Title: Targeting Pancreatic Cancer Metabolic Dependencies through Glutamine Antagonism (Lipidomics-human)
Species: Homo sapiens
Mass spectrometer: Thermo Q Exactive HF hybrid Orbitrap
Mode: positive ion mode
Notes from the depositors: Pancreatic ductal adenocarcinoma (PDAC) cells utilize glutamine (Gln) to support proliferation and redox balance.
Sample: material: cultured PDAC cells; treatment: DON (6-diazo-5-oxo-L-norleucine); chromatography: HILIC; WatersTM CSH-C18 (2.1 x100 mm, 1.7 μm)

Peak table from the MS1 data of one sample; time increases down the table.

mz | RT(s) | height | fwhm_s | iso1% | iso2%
255.1446 | 407 | 4.4e4 | 11 | - | -
121.5100 | 407 | 4.2e4 | 16 | - | -
145.0136 | 407 | 3.8e4 | 51 | - | -
486.1498 | 407 | 3.8e4 | 7 | - | -
252.0480 | 407 | 3.6e4 | 8 | - | -
70.0658 | 407 | 3.3e4 | 5 | - | -
327.0072 | 407 | 3.3e4 | 11 | - | -
312.1546 | 407 | 2.5e4 | 13 | - | -
77.7997 | 407 | 2.4e4 | 14 | - | -
77.0390 | 408 | 1.6e5 | 11 | - | -
77.7783 | 408 | 9.7e4 | 15 | - | -
77.7553 | 408 | 4.2e4 | 23 | - | -
188.0318 | 408 | 4.2e4 | 18 | - | -
77.7711 | 408 | 4.1e4 | 14 | - | -
732.5511 | 408 | 4.0e4 | 19 | - | -
108.0527 | 408 | 3.1e4 | 8 | - | -
129.0787 | 409 | 1.7e5 | 8 | - | -
77.7665 | 409 | 1.7e5 | 6 | - | -
212.0401 | 409 | 1.6e5 | 25 | - | -
121.5158 | 409 | 1.5e5 | 16 | - | -
121.4927 | 409 | 1.3e5 | 15 | - | -
235.0800 | 409 | 1.3e5 | 29 | - | -
148.0392 | 409 | 1.2e5 | 15 | - | -
103.0361 | 409 | 1.1e5 | 8 | - | -
121.1086 | 409 | 9.6e4 | 19 | - | -
193.0948 | 409 | 9.0e4 | 28 | - | -
77.7776 | 409 | 8.8e4 | 7 | - | -
98.9846 | 409 | 4.5e4 | 31 | - | -
331.2159 | 409 | 4.3e4 | 17 | - | -
289.0787 | 409 | 4.3e4 | 11 | - | -
169.0937 | 409 | 4.1e4 | 19 | - | -
77.7600 | 409 | 3.5e4 | 15 | - | -
77.7896 | 409 | 3.4e4 | 17 | - | -
182.0810 | 409 | 3.2e4 | 11 | - | -
121.4614 | 409 | 3.2e4 | 13 | - | -
240.1073 | 409 | 3.0e4 | 14 | - | -
121.5000 | 409 | 3.0e4 | 13 | - | -
86.9682 | 409 | 2.9e4 | 20 | - | -
121.5590 | 409 | 2.7e4 | 14 | - | -
84.0563 | 409 | 2.4e4 | 32 | - | -
102.0468 | 411 | 1.7e5 | 13 | - | -
77.7323 | 411 | 1.3e5 | 12 | - | -
121.0648 | 411 | 1.2e5 | 16 | - | -
485.9819 | 411 | 1.1e5 | 8 | - | -
121.5358 | 411 | 9.3e4 | 10 | - | -
391.0929 | 411 | 8.4e4 | 21 | - | -
267.0969 | 411 | 7.2e4 | 19 | - | -
77.7214 | 411 | 7.0e4 | 18 | - | -
379.1383 | 411 | 6.6e4 | 15 | - | -
174.1066 | 411 | 6.1e4 | 12 | - | -
269.0257 | 411 | 6.1e4 | 21 | - | -
165.6196 | 411 | 5.8e4 | 16 | - | -
404.2171 | 411 | 5.5e4 | 17 | - | -
104.0621 | 411 | 5.5e4 | 12 | - | -
760.5828 | 411 | 5.2e4 | 19 | 60 | -
120.0944 | 411 | 4.6e4 | 21 | - | -
166.5548 | 411 | 4.5e4 | 15 | - | -
77.7722 | 411 | 4.4e4 | 15 | - | -
267.0581 | 411 | 4.4e4 | 16 | - | -
166.5939 | 411 | 4.3e4 | 16 | - | -
150.0267 | 411 | 4.2e4 | 16 | - | -
217.1067 | 411 | 4.2e4 | 20 | - | -
118.0425 | 411 | 4.1e4 | 15 | - | -
121.4260 | 411 | 4.1e4 | 20 | - | -
120.3929 | 411 | 4.0e4 | 15 | - | -
93.0408 | 411 | 3.9e4 | 208 | - | -
77.7548 | 411 | 3.9e4 | 13 | - | -
120.1744 | 411 | 3.8e4 | 13 | - | -
121.4636 | 411 | 3.4e4 | 14 | - | -
256.1748 | 411 | 3.2e4 | 29 | - | -
105.0744 | 411 | 3.2e4 | 50 | - | -
120.1324 | 411 | 3.0e4 | 15 | - | -
261.1206 | 411 | 3.0e4 | 65 | - | -
331.1279 | 411 | 2.9e4 | 12 | - | -
226.0238 | 411 | 2.8e4 | 19 | - | -
110.0734 | 411 | 2.8e4 | 12 | - | -
787.6020 | 411 | 2.4e4 | 16 | - | -
119.0733 | 413 | 1.9e5 | 11 | - | -
245.0594 | 413 | 1.8e5 | 24 | 18 | -
194.0846 | 413 | 1.6e5 | 120 | 20 | -
121.5170 | 413 | 1.3e5 | 8 | - | -
77.7328 | 413 | 1.2e5 | 10 | - | -
121.4488 | 413 | 1.1e5 | 17 | - | -
77.7679 | 413 | 1.0e5 | 13 | - | -
534.1897 | 413 | 1.0e5 | 12 | - | -
178.1177 | 413 | 8.3e4 | 15 | - | -
121.5376 | 413 | 7.6e4 | 17 | - | -
83.0611 | 413 | 7.5e4 | 36 | - | -
77.7448 | 413 | 7.4e4 | 19 | - | -
518.2121 | 413 | 7.1e4 | 12 | - | -
98.0781 | 413 | 7.0e4 | 19 | - | -
397.1098 | 413 | 6.5e4 | 14 | - | -
178.0861 | 413 | 6.4e4 | 36 | - | -
486.1535 | 413 | 6.3e4 | 13 | - | -
485.7982 | 413 | 5.9e4 | 13 | - | -
77.7689 | 413 | 5.7e4 | 11 | - | -
393.0777 | 413 | 5.1e4 | 16 | - | -
77.7799 | 413 | 5.0e4 | 11 | - | -
119.7940 | 413 | 5.0e4 | 15 | - | -
229.0819 | 413 | 4.9e4 | 24 | - | -
